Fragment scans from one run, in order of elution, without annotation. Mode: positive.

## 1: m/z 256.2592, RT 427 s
137.1287;66
139.1091;77
139.9844;92
172.1669;76
199.1242;78
220.1665;77
222.0276;71
237.2236;111
241.1792;73
256.2627;999

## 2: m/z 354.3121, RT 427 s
113.0817;111
117.0725;219
147.0827;145
175.1466;130
226.2114;100
235.2495;99
313.2888;453
331.3019;999
332.3044;406
338.3418;219

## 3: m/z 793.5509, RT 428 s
101.0896;702
149.1170;506
282.2281;575
399.3086;531
490.6913;569
561.3017;537
679.3914;683
790.5697;999
790.6299;885
791.5190;740

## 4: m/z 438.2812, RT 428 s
145.0917;739
172.1221;890
177.1145;848
191.1805;769
230.1592;618
271.2444;557
329.6915;569
330.1902;612
421.3555;781
436.3033;999

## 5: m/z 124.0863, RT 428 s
115.9637;68
124.0867;999

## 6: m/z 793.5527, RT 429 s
263.2529;10
494.7509;10
575.9258;10
585.1743;11
735.5101;12
752.5445;11
790.6170;10
791.5101;10
791.5598;14
793.5637;999

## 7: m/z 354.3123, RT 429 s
125.1233;150
129.0692;208
175.1333;211
228.1155;159
256.0438;153
295.2771;230
313.2903;277
331.3062;999
332.3092;270
338.3398;241

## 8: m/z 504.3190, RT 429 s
89.0616;127
127.1452;111
129.0889;91
155.0950;78
161.1246;75
250.1661;80
471.3286;94
493.3420;112
501.3805;100
504.3258;999

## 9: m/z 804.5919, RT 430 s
89.0591;548
133.0868;999
177.1129;887
265.1700;467
326.1405;523
345.3175;583
347.2645;461
561.3906;472
592.3601;680
597.0319;461

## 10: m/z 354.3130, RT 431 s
83.0830;207
97.1156;213
99.0591;331
175.1457;207
295.2807;285
313.2849;395
331.2985;999
332.3047;459
338.3405;275
352.3545;269

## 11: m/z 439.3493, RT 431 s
87.0449;916
111.0790;825
133.0873;999
175.0932;842
189.1664;801
191.1834;850
203.1782;735
368.1682;858
398.2642;957
437.2955;933

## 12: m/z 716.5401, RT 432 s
89.0595;346
117.0909;443
133.0851;952
173.1565;999
177.1086;623
178.1151;308
231.1956;284
265.1656;262
503.3084;751
504.3109;294

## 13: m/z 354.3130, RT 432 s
99.0630;311
113.0792;225
157.1011;150
170.9927;126
201.0220;126
313.1447;243
331.3006;999
349.3141;179
352.3555;233
354.3152;934

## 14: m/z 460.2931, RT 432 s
103.0761;749
117.0901;583
135.1147;605
161.1231;621
177.1087;577
317.2312;610
423.3593;594
441.3589;588
457.3498;999
458.3622;694

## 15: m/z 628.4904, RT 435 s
133.0849;196
415.2516;322
415.2827;93
497.3562;60
501.3748;434
502.3777;176
545.4031;999
546.4090;371
547.4081;99
626.3947;64

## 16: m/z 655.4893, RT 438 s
89.0593;84
127.1456;107
133.0852;136
177.1121;161
265.1657;219
285.2740;113
329.3064;119
459.2833;96
579.3463;84
655.4960;999

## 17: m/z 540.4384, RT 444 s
133.0851;304
177.1096;256
213.1427;131
283.2638;132
285.2781;142
479.3942;236
497.3601;999
498.3785;183
523.4202;766
524.4246;279

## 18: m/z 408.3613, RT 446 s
89.0603;225
133.0887;112
151.0963;68
177.1102;96
185.0064;32
195.1255;146
196.1259;52
347.3136;247
391.3398;999
392.3452;260

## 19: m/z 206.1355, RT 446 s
95.0417;45
102.0579;42
103.0717;45
170.1170;26
188.1303;178
206.1383;999

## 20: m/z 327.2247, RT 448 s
183.8979;16
189.1660;69
238.2203;11
254.1664;67
325.2740;999
327.2253;522

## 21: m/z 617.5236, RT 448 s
186.1911;78
191.1380;65
259.2413;227
287.2580;60
323.2270;83
373.3109;202
599.5127;136
615.3957;84
615.4312;64
617.5303;999

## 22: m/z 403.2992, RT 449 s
89.0597;212
100.9930;146
133.0295;191
149.0186;151
171.1368;999
193.1900;179
264.9843;195
307.2256;181
325.2031;230
384.3271;177

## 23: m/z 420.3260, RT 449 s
149.1353;150
150.0248;119
168.0882;120
171.1358;332
213.8605;157
357.2538;122
387.3297;128
405.3709;204
418.3001;999
418.3444;132

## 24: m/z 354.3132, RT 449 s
95.0149;244
113.0753;119
130.0707;152
136.0810;114
203.8754;120
313.2925;332
331.3029;999
332.3045;369
335.3003;155
349.3034;115

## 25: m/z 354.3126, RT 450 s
99.0644;215
125.1278;136
186.1277;134
225.2001;143
228.1156;174
313.2882;385
331.3029;999
332.3014;235
333.2999;143
336.3091;203

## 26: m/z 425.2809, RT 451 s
133.0819;999
149.0215;583
155.0961;644
166.0609;570
177.8606;604
260.1005;563
294.1523;550
315.1190;664
339.3056;631
381.0169;597

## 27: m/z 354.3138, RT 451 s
97.1033;58
99.0640;69
113.0772;158
147.0851;98
187.1562;86
295.3036;65
313.2971;138
331.3020;686
333.3004;57
354.3167;999

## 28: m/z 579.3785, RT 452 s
101.0567;23
137.1037;22
145.1228;103
146.1289;46
191.1319;27
260.2410;21
273.1290;25
355.2286;24
490.3304;25
579.3861;999

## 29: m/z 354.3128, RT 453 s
99.0608;100
113.0780;97
119.0765;127
145.1064;151
251.1624;139
313.2903;187
331.3037;999
332.3103;227
352.3228;100
354.3181;853

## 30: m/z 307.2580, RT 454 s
93.0681;744
95.0884;573
151.1143;649
151.1593;483
176.0861;439
183.1329;452
195.1484;713
220.2588;662
223.1688;999
289.2547;528

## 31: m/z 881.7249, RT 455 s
167.1031;102
181.1203;65
191.1776;183
205.1984;176
237.1915;63
425.3061;83
441.3749;999
442.3705;166
443.3769;59
879.5891;63

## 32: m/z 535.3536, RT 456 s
123.1197;71
131.1064;90
145.1032;71
285.2838;82
363.1748;82
437.2603;68
456.2878;69
533.3458;212
533.8323;64
535.3612;999

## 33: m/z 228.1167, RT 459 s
152.9860;527
159.9443;572
162.1630;550
181.9678;999

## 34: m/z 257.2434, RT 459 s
86.1039;327
89.0637;375
95.0863;207
103.0745;999
139.1136;387
142.9777;225
155.1434;212
210.8742;270
217.8880;235
239.0945;255

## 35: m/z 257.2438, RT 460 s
95.0849;47
103.0792;62
121.1016;44
141.1260;54
158.1199;56
209.1175;46
223.1666;50
237.2206;50
240.0964;51
257.2475;999

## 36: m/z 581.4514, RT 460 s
133.0861;55
160.0584;39
177.1105;34
221.1643;33
371.2259;70
569.3174;47
578.5988;39
578.6640;81
579.3856;999
579.6522;126

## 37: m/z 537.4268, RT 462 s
101.0591;36
133.0847;234
147.1031;39
177.1111;82
178.1142;46
199.1284;37
221.1370;46
327.1988;119
371.1097;41
535.3609;999

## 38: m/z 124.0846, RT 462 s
112.9531;105
124.0885;999

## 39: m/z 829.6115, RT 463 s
115.1115;466
117.0937;207
173.1542;999
174.1546;176
191.1621;119
231.1954;536
232.1973;149
289.2349;224
347.2866;127
829.6172;160

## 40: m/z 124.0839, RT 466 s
115.9678;76
124.0869;999

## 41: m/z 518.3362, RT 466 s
89.0576;242
133.0800;348
268.2974;245
299.0784;204
338.3482;275
441.3573;252
507.3476;199
515.3912;999
516.3409;366
516.3950;797

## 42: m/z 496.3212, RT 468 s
99.0803;120
143.1069;126
191.1230;145
247.1670;140
270.3245;150
327.2164;116
476.3846;115
485.3726;160
494.5641;999
496.3199;592

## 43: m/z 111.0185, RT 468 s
79.9950;623
84.0473;969
88.9801;729
91.0074;999
100.0107;533
111.0202;714

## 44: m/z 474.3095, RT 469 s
143.0811;764
155.0708;598
177.1136;999
191.1194;704
203.1137;961
217.1491;636
283.1734;628
423.7942;605
459.3459;658
471.3584;916

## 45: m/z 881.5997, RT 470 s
546.5975;508
549.3082;473
595.3586;556
641.9368;550
760.4711;579
793.5624;538
822.7523;502
861.2137;597
878.8742;538
879.6209;999

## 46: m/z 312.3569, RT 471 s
97.1011;236
105.0676;162
140.1486;190
189.1635;160
196.8599;201
236.2435;181
271.2687;887
274.8878;201
289.9126;197
310.3140;999

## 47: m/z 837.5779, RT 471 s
187.1278;24
413.1849;27
515.3120;25
705.3888;26
717.5258;57
733.6120;24
833.6346;51
835.4739;24
835.5660;35
837.5887;999

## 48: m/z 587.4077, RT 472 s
103.0761;541
129.1285;508
185.1519;469
228.1194;794
229.2139;999
239.2356;623
263.2662;502
267.1674;552
507.3586;508
529.8605;469

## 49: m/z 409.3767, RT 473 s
109.0981;123
150.1310;133
163.1538;120
191.1742;207
203.1718;182
205.1961;369
217.1919;132
272.2462;154
329.0787;123
409.3825;999

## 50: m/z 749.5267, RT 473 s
189.1139;232
332.2195;294
422.2978;178
629.4553;999
630.4666;188
648.4601;220
669.5099;603
670.5291;314
747.5479;230
747.6202;217

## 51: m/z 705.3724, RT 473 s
117.0892;457
135.0963;439
227.2006;430
249.1757;444
265.1014;457
585.4339;999
625.4901;781
701.9529;510
702.4966;568
702.5669;519

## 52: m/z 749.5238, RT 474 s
228.1279;853
257.1912;847
291.1979;570
418.2709;478
525.2845;516
541.6758;489
629.4584;988
630.4686;673
670.7474;548
747.5354;999

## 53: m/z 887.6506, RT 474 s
115.1117;610
117.0927;283
173.1535;999
174.1623;132
231.1949;524
232.1962;109
233.1731;126
289.2460;141
291.2207;170
347.2868;112

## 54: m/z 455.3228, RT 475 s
81.0308;263
97.1013;303
115.1142;790
173.1543;999
198.8657;277
229.0840;253
234.2917;250
429.2786;243
452.7449;266
453.5219;423

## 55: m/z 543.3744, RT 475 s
133.0758;622
281.1362;727
296.2941;955
376.2319;999
453.9819;727
502.8007;596
533.7780;719
539.8768;850
540.8407;867
541.3405;753

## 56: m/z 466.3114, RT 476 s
101.0733;72
115.1088;67
140.0641;98
185.1312;92
249.0867;70
325.2729;66
342.2147;67
348.2874;81
463.3094;63
466.3171;999

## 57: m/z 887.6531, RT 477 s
115.1127;411
117.0898;150
173.1136;122
173.1534;999
174.1624;128
231.1974;412
289.2346;281
347.2859;271
349.2566;207
887.6532;271

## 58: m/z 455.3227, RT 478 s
117.0930;388
191.1241;428
199.1628;441
200.2384;388
228.1250;486
270.7691;459
312.8094;361
388.1857;410
452.5190;687
453.5280;999

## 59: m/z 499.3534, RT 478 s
115.1173;308
143.1075;278
231.0026;250
280.8377;256
381.2761;237
461.3004;231
496.3430;259
496.4104;240
497.3729;999
497.7966;317

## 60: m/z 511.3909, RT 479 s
115.0844;176
161.1177;200
193.1237;258
228.1273;178
261.2240;999
319.2642;390
371.2244;178
508.5866;341
509.8315;211
511.3963;222

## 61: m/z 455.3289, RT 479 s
81.0045;138
169.0973;150
195.1397;126
231.1933;118
288.1635;135
307.1162;118
371.2414;251
452.5116;199
453.5192;438
455.3336;999

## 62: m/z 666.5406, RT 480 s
145.1213;999
146.1284;106
217.1826;157
283.2601;136
289.2346;239
578.4858;104
643.6040;95
649.5230;221
650.5310;95
666.5444;287

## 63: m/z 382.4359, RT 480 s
193.1981;63
214.2550;51
223.1445;50
227.1806;55
250.1623;61
283.2350;52
299.2673;52
299.3510;53
364.2124;60
382.4414;999

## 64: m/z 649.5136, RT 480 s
103.0748;130
145.1230;999
177.1106;126
215.1970;161
289.2400;132
300.7350;165
372.2096;128
533.9932;135
646.4670;133
647.4767;232

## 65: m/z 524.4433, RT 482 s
165.9464;184
228.1172;229
239.1351;199
270.3131;168
313.3044;184
487.4774;174
507.4262;999
508.4260;416
509.4243;217
522.5985;381

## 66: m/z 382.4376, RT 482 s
215.2544;69
257.2208;59
297.1021;42
355.1844;85
382.4406;999

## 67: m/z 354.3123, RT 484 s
77.0060;54
125.0800;44
267.2420;45
295.2820;85
313.2939;233
314.2939;61
330.2889;58
331.3033;999
332.3061;396
349.3109;68

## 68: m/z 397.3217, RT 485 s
175.0143;999
196.9743;297
208.0878;183
227.0051;222
228.1252;158
311.2980;315
351.1842;222
366.7644;297
379.3145;176
382.8766;211

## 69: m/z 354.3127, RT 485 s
103.0584;40
147.0830;78
295.2808;69
313.2895;170
313.3250;44
331.3044;669
332.3071;237
333.3133;57
336.3195;46
354.3180;999

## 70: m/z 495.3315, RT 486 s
89.0580;435
115.1107;999
133.0904;520
175.0990;595
190.1158;457
191.1363;531
212.1320;441
272.6982;526
475.8098;563
492.5476;478

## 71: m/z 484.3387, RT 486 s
115.1120;999
117.0892;482
173.1525;763
174.1536;212
175.1365;441
185.1345;322
231.1987;265
233.1762;587
429.2697;268
445.3120;219

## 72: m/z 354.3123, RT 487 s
117.0698;86
131.0891;100
147.0835;191
295.2819;166
313.2922;178
314.2941;111
315.3034;84
331.3027;999
332.3034;294
333.3094;80

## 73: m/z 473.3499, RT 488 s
89.0656;199
115.0781;204
115.1155;210
117.0899;999
133.0839;494
173.1529;306
175.1297;794
177.1146;298
233.1735;300
265.1645;190

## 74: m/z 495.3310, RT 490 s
146.9154;59
228.1151;77
229.1253;59
265.0026;67
278.8196;78
318.8043;65
323.8476;60
367.8087;58
493.2434;58
495.3361;999

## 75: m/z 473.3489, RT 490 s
89.0605;559
91.0316;265
115.1116;379
117.0881;999
133.0871;443
175.1325;816
177.1108;247
195.1727;276
233.1746;265
309.1873;247

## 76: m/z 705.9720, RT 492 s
111.1160;324
274.8817;345
429.4417;390
657.3680;366
663.3995;359
664.4460;686
664.9451;592
681.4027;536
703.4979;922
705.9771;999

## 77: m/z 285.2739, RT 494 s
103.0801;347
111.0787;239
174.8658;212
227.1268;227
228.1200;999
229.0986;176
248.1128;305
256.9166;260
261.9001;227
267.2630;188

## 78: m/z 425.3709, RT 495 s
109.1014;258
133.0478;212
135.1242;272
175.1505;223
199.1496;218
228.1192;444
231.1893;215
408.3926;192
423.3208;355
425.3770;999

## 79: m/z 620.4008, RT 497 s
108.0416;86
286.0304;88
409.2151;91
478.2788;93
525.3170;141
558.0127;123
617.9268;106
618.4398;107
618.4683;107
620.4094;999

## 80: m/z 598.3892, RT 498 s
127.0779;70
133.0894;109
298.1652;79
336.2665;82
506.7982;64
532.8698;77
554.3823;79
554.8667;116
555.3953;68
598.3981;999

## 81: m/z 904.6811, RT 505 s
115.1157;36
133.0859;114
177.1084;70
222.1445;42
341.3454;52
451.2807;38
701.2121;38
788.0357;38
843.6501;74
904.6896;999

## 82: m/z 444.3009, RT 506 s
163.1124;309
197.1280;250
253.2766;212
268.8155;243
295.2433;295
348.1820;212
371.2450;232
385.2502;257
415.2503;368
444.3007;999

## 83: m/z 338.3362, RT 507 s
91.0567;734
107.0845;718
123.1154;734
200.1170;734
251.2321;702
268.3124;788
282.2837;773
300.8693;749
321.3173;999
321.3480;741

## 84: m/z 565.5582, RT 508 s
281.2973;153
282.2794;999
283.2853;201
299.3092;141
300.3138;69
309.3242;128
310.3154;622
311.3133;240
327.3388;153
328.3395;83

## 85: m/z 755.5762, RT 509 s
133.0861;582
175.1337;533
221.1399;566
282.2019;380
308.8240;500
341.3401;999
353.2140;438
403.3791;495
667.5262;471
752.5325;524

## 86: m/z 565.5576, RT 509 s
228.1191;66
281.2949;179
282.2778;999
283.2806;202
299.3060;204
300.3173;97
309.3228;132
310.3091;852
311.3179;207
327.3348;219

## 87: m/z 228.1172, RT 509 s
137.9661;110
200.9846;103
228.1196;999

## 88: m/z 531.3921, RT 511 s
115.1113;595
117.0913;999
118.0963;111
173.1545;402
174.1561;95
175.1336;620
176.1346;86
231.1947;134
233.1756;436
291.2191;176

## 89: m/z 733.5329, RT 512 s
138.0992;43
175.1272;65
230.1254;60
328.9680;45
393.2135;66
461.2553;43
624.0393;46
731.5258;211
731.6233;44
733.5427;999

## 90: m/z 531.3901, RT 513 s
99.0825;93
101.0979;82
115.0728;108
115.1119;427
117.0906;999
118.0959;137
173.1534;294
175.1350;333
233.1758;297
465.3527;86

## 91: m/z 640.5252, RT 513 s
117.0931;196
133.0657;172
177.1164;183
284.2759;256
320.2898;187
388.7094;185
528.2375;166
579.4931;388
623.5095;317
640.5343;999

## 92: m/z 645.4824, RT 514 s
156.0811;760
205.1421;895
240.9969;905
249.1753;812
343.2159;790
431.2609;999
515.2768;853
587.5562;916
620.8796;947
642.4395;749

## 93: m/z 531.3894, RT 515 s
115.1128;320
117.0910;999
173.1558;442
175.1378;317
233.1745;627
284.3278;141
291.2125;151
465.3327;143
466.3436;154
508.7129;141

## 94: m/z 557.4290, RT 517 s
117.0877;217
173.1539;373
178.9627;240
229.1217;248
249.1138;194
342.7664;234
427.7539;251
465.3313;251
554.3892;587
554.6352;999

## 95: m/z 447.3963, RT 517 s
117.0911;987
169.1916;975
189.1335;927
195.1253;701
196.1353;856
242.8540;630
269.1911;951
341.3387;951
342.0158;654
445.3732;999

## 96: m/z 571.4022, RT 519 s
81.0292;435
115.1120;999
115.1344;235
117.0885;276
173.1540;775
175.1283;190
228.1157;464
231.1990;330
369.2780;235
429.2837;349

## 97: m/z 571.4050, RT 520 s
115.1118;427
117.0916;210
173.1528;999
175.1342;176
185.1356;176
214.1519;158
231.1944;292
233.1754;214
371.2354;147
429.2827;161

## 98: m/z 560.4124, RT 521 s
101.0971;125
115.1114;799
117.0904;999
173.1540;607
174.1561;130
175.1341;993
233.1750;488
234.1793;122
291.2129;207
349.2606;186

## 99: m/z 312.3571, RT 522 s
135.0743;672
169.2037;708
195.1817;282
250.1885;536
268.2982;726
275.2837;391
295.3037;481
310.3049;999
310.3589;272

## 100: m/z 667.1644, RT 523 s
341.0157;255
355.0773;553
359.0267;260
429.0882;877
430.0889;491
431.0820;333
582.4011;457
582.9071;999
583.4047;306
607.4313;284

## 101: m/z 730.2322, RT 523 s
228.1233;999
490.9102;304
511.8810;311
524.6220;321
544.3415;378
639.3482;311
709.8050;328
727.4754;918
728.4469;402
728.5162;576

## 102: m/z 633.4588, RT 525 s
128.0723;95
170.0983;83
194.0660;105
228.1190;155
256.0318;78
285.2635;73
328.1891;69
439.2212;67
462.8611;67
633.4650;999

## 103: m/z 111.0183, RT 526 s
91.0045;865
109.0165;999

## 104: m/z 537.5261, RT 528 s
228.1226;71
281.2975;367
282.2794;999
283.2837;254
299.3069;406
300.3074;88
318.7869;50
363.7884;87
489.8050;88
512.8310;64

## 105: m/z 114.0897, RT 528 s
97.0779;124
114.0932;999

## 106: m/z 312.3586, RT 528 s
85.1014;440
177.1669;270
189.1749;641
218.0366;396
228.1404;440
266.0609;88
274.8754;377
310.3049;999

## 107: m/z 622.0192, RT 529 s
175.1293;739
212.9212;853
228.1203;999
233.1727;658
252.8923;601
255.2700;674
374.8177;601
379.7828;593
477.0076;585
521.3143;618

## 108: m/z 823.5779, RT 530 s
101.0783;35
412.7922;27
492.7535;27
560.5469;36
561.3481;34
569.3673;29
819.6168;81
820.6435;31
821.6018;50
823.5895;999

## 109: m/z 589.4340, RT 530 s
115.1116;951
117.0906;988
173.1559;935
175.1339;999
228.1237;177
233.1751;427
234.1821;144
291.2144;153
586.9327;150
587.5526;353

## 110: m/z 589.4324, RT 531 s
99.0804;118
115.1118;514
117.0914;999
118.0939;156
173.1531;500
175.1331;759
176.1395;117
233.1766;316
291.2209;223
349.2589;149

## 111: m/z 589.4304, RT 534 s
115.1117;686
116.1149;130
117.0913;999
173.1542;799
175.1328;773
176.1362;111
231.1941;107
233.1767;577
291.2168;202
349.2613;147

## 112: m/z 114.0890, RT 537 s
96.0803;74
114.0903;999

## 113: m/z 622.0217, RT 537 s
101.0566;576
117.0903;999
228.1205;878
274.9315;620
336.9536;560
442.7394;527
491.3272;593
540.0093;697
618.4405;516
619.5298;620

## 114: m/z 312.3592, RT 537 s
165.1199;151
255.1187;134
259.1603;25
266.0885;80
270.0990;138
277.2263;153
310.3088;96
312.3611;999

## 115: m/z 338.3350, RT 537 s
261.2347;111
275.1245;144
285.2351;190
295.1198;130
302.2867;144
303.3059;286
316.9785;126
321.3098;126
322.3305;175
338.3389;999

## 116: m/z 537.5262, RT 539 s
228.1184;260
246.8097;109
281.2943;229
282.2793;999
299.3068;204
307.8028;108
381.7932;105
471.7924;120
489.8070;152
537.5338;575

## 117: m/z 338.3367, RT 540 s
107.1220;132
180.1318;102
254.8609;112
294.3192;130
294.8953;113
303.3097;99
304.3166;99
321.3175;192
322.3125;85
338.3415;999

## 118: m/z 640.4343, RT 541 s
81.0290;485
101.1027;514
117.0891;629
133.0813;442
173.1521;999
228.1181;610
243.1791;480
629.4790;644
637.9722;994
638.4686;947

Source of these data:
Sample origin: Homo sapiens
MS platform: maXis
Preparation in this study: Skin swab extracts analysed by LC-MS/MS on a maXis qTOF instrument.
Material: skin swab extract
Project: skin swabs
Repository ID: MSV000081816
